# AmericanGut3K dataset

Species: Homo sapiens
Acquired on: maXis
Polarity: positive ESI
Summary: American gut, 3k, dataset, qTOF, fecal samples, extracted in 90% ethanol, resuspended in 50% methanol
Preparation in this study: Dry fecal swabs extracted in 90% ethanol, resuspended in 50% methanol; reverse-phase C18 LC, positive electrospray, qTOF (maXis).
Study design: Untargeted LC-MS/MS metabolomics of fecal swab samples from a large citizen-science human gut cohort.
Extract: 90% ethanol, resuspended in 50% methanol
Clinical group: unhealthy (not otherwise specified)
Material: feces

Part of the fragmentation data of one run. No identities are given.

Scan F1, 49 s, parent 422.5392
120.0826, int 201
131.0023, int 683
140.1051, int 216
141.0670, int 194
145.9184, int 251
149.0151, int 855
165.9911, int 172
167.0221, int 309
194.9661, int 151
211.0618, int 158
213.0407, int 187
215.1107, int 230
220.9733, int 172
247.9273, int 165
254.9261, int 144
267.9441, int 165
274.0458, int 137
323.0853, int 151
327.0533, int 165
327.7149, int 201
327.9674, int 194
328.0026, int 208
331.1578, int 180
349.0216, int 165
351.9567, int 180
371.4285, int 144
376.1455, int 180
376.9805, int 187
377.0203, int 999
379.6668, int 208
393.2208, int 180
395.9658, int 158
413.9882, int 230
414.9851, int 194
415.9514, int 180
420.3077, int 172

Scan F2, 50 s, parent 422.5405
98.9754, int 125
131.0034, int 360
149.0117, int 999
167.0246, int 172
187.9484, int 94
206.9735, int 121
223.0413, int 90
225.9293, int 106
227.0968, int 118
232.9266, int 110
238.0813, int 114
246.9216, int 121
247.9315, int 90
248.9149, int 94
248.9794, int 98
250.1413, int 106
263.7626, int 176
265.0043, int 118
268.9213, int 129
287.9354, int 102
319.3373, int 133
332.1110, int 90
339.0450, int 106
341.0819, int 133
346.8688, int 102
349.0046, int 161
349.9824, int 129
350.1019, int 118
351.9582, int 102
367.1145, int 94
373.9689, int 145
376.7457, int 121
377.0128, int 415
385.7367, int 133
396.9732, int 102
420.1450, int 102

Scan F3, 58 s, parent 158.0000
93.0208, int 155
103.0213, int 30
106.9909, int 87
110.9171, int 34
112.0281, int 999
112.1113, int 58
113.9628, int 37
117.9336, int 30
121.0332, int 403
125.0048, int 54
128.9539, int 39

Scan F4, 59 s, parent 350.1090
86.0980, int 119
120.0792, int 61
131.0000, int 56
138.0239, int 106
138.0534, int 114
149.0112, int 109
149.0489, int 61
156.0004, int 188
171.0382, int 64
182.0931, int 103
184.9987, int 80
200.0633, int 66
200.1143, int 64
201.1215, int 72
218.0708, int 95
220.0172, int 72
221.9867, int 98
228.0423, int 77
236.0820, int 167
238.0532, int 101
246.0602, int 58
258.0699, int 207
259.0272, int 93
261.0182, int 66
272.1917, int 90
276.0748, int 999
277.0174, int 64
277.0799, int 103
277.1257, int 58
294.0856, int 337
296.8851, int 66
304.1428, int 58
305.2125, int 93
331.1400, int 143
348.1355, int 80
350.1111, int 448

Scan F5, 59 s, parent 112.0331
75.0109, int 168
75.0337, int 70
82.9811, int 66
84.0144, int 243
84.0368, int 56
93.0212, int 999
98.9864, int 49
99.0190, int 478
99.0880, int 31
100.0235, int 56
103.0220, int 58
106.0291, int 56

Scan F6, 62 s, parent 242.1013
86.0986, int 45
132.9709, int 36
133.0766, int 53
135.0824, int 66
153.0517, int 36
154.0169, int 45
165.9889, int 47
167.0337, int 68
178.0927, int 57
190.0755, int 34
197.1490, int 38
212.1368, int 47
221.8783, int 38
223.1058, int 45
224.0906, int 38
228.9424, int 40
230.9624, int 60
242.1006, int 999

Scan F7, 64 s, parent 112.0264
81.0103, int 37
84.0161, int 236
90.0147, int 85
93.0199, int 999
94.0232, int 47
99.0205, int 454
102.0237, int 73
103.0235, int 46
106.0271, int 39
112.0284, int 642

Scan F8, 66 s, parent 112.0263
75.0100, int 57
84.0173, int 167
90.0155, int 112
93.0202, int 999
94.0236, int 41
99.0060, int 62
99.0214, int 292
106.0272, int 82
112.0291, int 552

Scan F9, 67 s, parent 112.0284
75.0115, int 118
75.0488, int 45
81.0079, int 46
82.9805, int 38
84.0156, int 274
88.9956, int 35
90.0007, int 30
90.0158, int 225
92.8747, int 30
92.9919, int 23
93.0205, int 754
99.0192, int 277
100.0146, int 37
102.0275, int 54
103.0222, int 64
112.0288, int 999

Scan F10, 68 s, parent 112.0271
75.0096, int 94
75.0479, int 46
84.0185, int 169
93.0208, int 999
99.0200, int 351
100.0252, int 57
102.0271, int 43
104.0201, int 51
107.0124, int 40
112.0289, int 421

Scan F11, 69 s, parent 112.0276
75.0102, int 107
75.0424, int 32
80.0125, int 40
84.0159, int 447
84.0680, int 54
87.9963, int 43
90.0146, int 70
93.0208, int 999
97.0278, int 117
98.9573, int 39
99.0195, int 499
102.0250, int 40
112.0276, int 819

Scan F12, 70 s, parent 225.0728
93.0678, int 44
111.1197, int 65
116.0726, int 46
131.0027, int 63
137.1093, int 60
138.9270, int 68
151.1348, int 73
163.0949, int 152
165.0551, int 162
168.0251, int 63
178.1240, int 51
179.0207, int 65
179.1311, int 68
182.9498, int 48
182.9778, int 56
187.0051, int 63
187.9960, int 51
195.0452, int 63
200.9633, int 41
202.0395, int 70
204.0546, int 51
207.1434, int 90
209.0898, int 73
220.8843, int 56
225.0732, int 999

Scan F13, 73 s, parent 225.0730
98.9834, int 39
115.9763, int 50
121.0642, int 87
124.0776, int 50
131.0001, int 42
139.0332, int 48
148.0836, int 37
156.9404, int 50
159.9460, int 33
160.9699, int 50
160.9993, int 63
161.9465, int 37
165.0601, int 107
169.0488, int 48
182.9474, int 42
182.9868, int 74
197.9993, int 52
208.0797, int 48
209.0630, int 68
215.1706, int 63
225.0762, int 999

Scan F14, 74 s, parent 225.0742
111.0416, int 108
116.9678, int 87
117.9807, int 59
121.0856, int 56
149.0094, int 210
156.0651, int 65
162.0448, int 71
165.0052, int 127
172.9990, int 65
187.0459, int 77
196.1199, int 99
202.9789, int 114
212.9649, int 59
220.8973, int 74
225.0717, int 999

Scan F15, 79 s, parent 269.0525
98.9753, int 63
110.0736, int 105
117.0048, int 97
122.0158, int 114
131.0001, int 245
137.0643, int 77
149.0137, int 302
150.0158, int 68
151.0154, int 74
167.0260, int 248
177.0064, int 999
178.0077, int 140
179.1585, int 71
183.9144, int 68
190.8526, int 105
195.0181, int 891
196.0142, int 68
196.0767, int 60
196.8604, int 83
205.0824, int 91
206.1196, int 54
213.0213, int 85
223.0473, int 65
225.0178, int 60
225.0507, int 108
234.9504, int 91
236.0382, int 60
240.9761, int 85

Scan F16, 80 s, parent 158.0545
84.0155, int 65
90.0152, int 44
93.0194, int 101
94.0192, int 43
99.0200, int 64
106.9901, int 33
112.0285, int 999
121.0322, int 307

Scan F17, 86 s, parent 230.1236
86.0977, int 999
112.0116, int 67
112.0279, int 128
116.0204, int 60
121.0360, int 159
125.0955, int 43
136.9362, int 84
140.9655, int 70
147.1155, int 72
153.0381, int 51
154.0686, int 60
154.8912, int 48
154.9404, int 48
157.9639, int 55
158.9706, int 51
164.9822, int 79
172.0760, int 39
172.9961, int 63
199.0063, int 58
200.0711, int 106
203.2182, int 65
205.9903, int 39
206.0131, int 43
209.0563, int 176
211.0087, int 125
215.0964, int 60
223.0357, int 48

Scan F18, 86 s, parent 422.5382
131.0027, int 533
132.0103, int 141
149.0121, int 999
167.0265, int 334
168.9710, int 141
195.9975, int 114
204.9740, int 260
210.0725, int 132
212.9247, int 110
231.9400, int 150
244.9228, int 189
245.9460, int 128
246.9454, int 141
247.9342, int 163
252.0222, int 128
263.9489, int 101
267.9415, int 136
269.9337, int 97
274.9267, int 128
275.1518, int 163
286.9886, int 106
302.0271, int 132
329.9656, int 97
348.9769, int 132
376.1732, int 189
376.4231, int 136
376.7290, int 158
377.0197, int 845
379.2051, int 132
386.0219, int 211
392.9844, int 114
393.9546, int 110
397.0320, int 119

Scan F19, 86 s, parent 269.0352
85.1039, int 119
131.0028, int 232
132.0064, int 84
134.0867, int 68
136.9292, int 84
149.0113, int 422
159.9689, int 77
167.0213, int 87
172.0365, int 139
177.0089, int 999
177.1344, int 74
179.0189, int 100
185.0361, int 106
187.0806, int 90
195.0172, int 677
196.0198, int 68
198.9715, int 81
206.1133, int 151
237.0649, int 71
251.2324, int 55

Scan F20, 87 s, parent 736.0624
115.0369, int 90
116.0713, int 73
131.0034, int 57
133.0067, int 47
149.0106, int 45
150.9621, int 43
167.0243, int 66
169.0201, int 76
246.9195, int 59
248.9140, int 50
250.9137, int 52
287.9439, int 43
310.9454, int 40
376.7192, int 69
377.0132, int 168
382.0114, int 66
431.9082, int 52
442.8043, int 50
475.9591, int 57
485.9833, int 102
540.0229, int 102
549.4019, int 57
552.0068, int 62
557.9851, int 52
558.0219, int 109
575.1607, int 69
601.9256, int 66
622.0305, int 360
622.8793, int 50
623.0308, int 76
641.0036, int 52
644.0155, int 999
645.0105, int 154
679.4985, int 78
699.7930, int 57
715.2399, int 45

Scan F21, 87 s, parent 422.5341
82.9802, int 101
100.9922, int 90
131.0043, int 481
138.0820, int 122
149.0123, int 542
150.0126, int 90
167.0245, int 320
218.0925, int 115
225.9356, int 133
227.1984, int 172
237.1624, int 115
247.9973, int 198
248.9273, int 86
254.9220, int 111
255.9310, int 111
279.8101, int 111
286.9627, int 151
288.1412, int 79
290.8983, int 90
309.9535, int 93
316.0490, int 90
328.1363, int 115
331.0775, int 119
332.2083, int 111
337.0824, int 104
375.0164, int 108
375.9528, int 93
376.6823, int 79
377.0181, int 999
378.0146, int 83
380.9729, int 97
386.0250, int 104
386.7323, int 86
388.4580, int 137
397.0261, int 90
405.1630, int 137

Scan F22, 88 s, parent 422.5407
74.9764, int 118
82.9817, int 87
86.9728, int 137
112.9905, int 103
118.0426, int 103
131.0005, int 747
143.9932, int 109
149.0148, int 679
161.0665, int 93
167.0205, int 81
183.9593, int 87
189.1013, int 75
191.9521, int 90
210.9129, int 84
247.0291, int 81
256.8683, int 121
256.9930, int 100
271.9379, int 81
275.0376, int 81
276.9386, int 78
293.1443, int 93
310.9385, int 75
311.0197, int 75
311.9539, int 100
340.9609, int 149
342.9437, int 78
349.1800, int 75
354.4019, int 84
366.6913, int 112
373.9771, int 81
376.7200, int 78
376.8791, int 103
377.0152, int 999
386.0236, int 320
397.0302, int 100
402.1169, int 100

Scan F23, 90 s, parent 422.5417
112.9906, int 314
131.0012, int 677
148.9704, int 193
149.0127, int 999
149.1606, int 354
162.9654, int 210
167.0244, int 467
196.9229, int 274
203.2529, int 242
208.9848, int 298
212.9122, int 330
225.9371, int 201
227.0113, int 210
228.2036, int 234
244.9105, int 193
247.9307, int 443
267.9395, int 201
269.9391, int 258
270.9240, int 177
279.1784, int 177
281.0254, int 177
289.9405, int 218
301.0516, int 234
308.8705, int 226
319.3898, int 242
329.9647, int 258
348.0705, int 169
351.9592, int 346
369.0468, int 193
376.7142, int 250
377.0211, int 741
380.1698, int 185
394.0289, int 201
397.0354, int 653
400.0152, int 234
413.9734, int 370

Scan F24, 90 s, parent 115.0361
74.9372, int 671
90.9473, int 657
95.0181, int 618
100.9359, int 302
115.0334, int 999

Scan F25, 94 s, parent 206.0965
112.0274, int 70
115.0355, int 81
118.0619, int 118
119.0889, int 38
130.0681, int 39
132.0788, int 123
134.0342, int 39
142.0653, int 41
144.0424, int 69
144.0821, int 201
146.0605, int 583
147.0598, int 33
149.0075, int 45
150.9769, int 42
159.0942, int 66
160.0731, int 32
167.0256, int 33
170.0606, int 47
188.0699, int 999
189.0775, int 88
190.0653, int 31

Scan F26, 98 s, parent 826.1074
146.0583, int 167
170.0578, int 59
188.0699, int 179
205.0995, int 157
231.2168, int 54
305.0444, int 52
351.0038, int 59
354.9400, int 44
437.9272, int 56
449.0652, int 39
474.9625, int 59
477.9927, int 93
505.7007, int 118
507.0515, int 42
532.0757, int 69
537.0881, int 71
539.9990, int 49
607.6010, int 69
622.0266, int 999
623.0304, int 223
624.0396, int 56
679.0646, int 83

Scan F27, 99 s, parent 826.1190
146.0612, int 50
159.0972, int 101
188.0690, int 331
195.9075, int 48
205.0787, int 105
205.1016, int 288
206.0997, int 94
268.9260, int 64
268.9974, int 48
331.9545, int 48
371.9579, int 57
394.9729, int 71
415.9739, int 66
426.9313, int 66
436.0796, int 57
462.0115, int 64
465.8409, int 59
474.3415, int 85
477.9889, int 50
494.0598, int 59
540.0108, int 110
540.9552, int 69
541.0137, int 62
567.9301, int 64
587.8580, int 55
615.7963, int 48
622.0252, int 999
622.9727, int 53
623.0239, int 121
624.0359, int 80
628.1372, int 98
640.0900, int 53
644.0138, int 71
657.4648, int 85
687.3810, int 50
824.3474, int 66

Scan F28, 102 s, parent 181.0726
95.9732, int 94
111.0800, int 94
113.9630, int 94
124.0447, int 84
125.9787, int 114
139.9611, int 70
146.0912, int 87
163.1510, int 63
171.0385, int 53
181.0751, int 999

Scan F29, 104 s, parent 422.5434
100.9889, int 221
124.9871, int 200
131.0003, int 835
149.0132, int 457
158.9487, int 264
167.0228, int 178
177.9931, int 293
189.9609, int 214
207.0424, int 228
219.1191, int 150
231.1083, int 264
231.1388, int 157
241.1685, int 214
243.9400, int 264
245.9377, int 678
247.9361, int 150
248.9221, int 150
255.9584, int 214
270.0546, int 150
271.9288, int 178
305.9549, int 164
316.9438, int 150
331.9483, int 442
334.9381, int 364
336.9419, int 164
353.9687, int 228
361.0798, int 221
363.2029, int 178
376.1071, int 214
376.4183, int 235
377.0120, int 999
386.0137, int 557
393.9745, int 178
397.0309, int 250
413.1737, int 214
415.0318, int 221

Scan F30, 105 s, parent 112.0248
75.0109, int 37
75.0343, int 60
84.0166, int 147
88.9532, int 84
90.0162, int 250
92.9960, int 44
93.0204, int 999
98.9982, int 78
99.0211, int 264
108.0109, int 47
112.0282, int 755
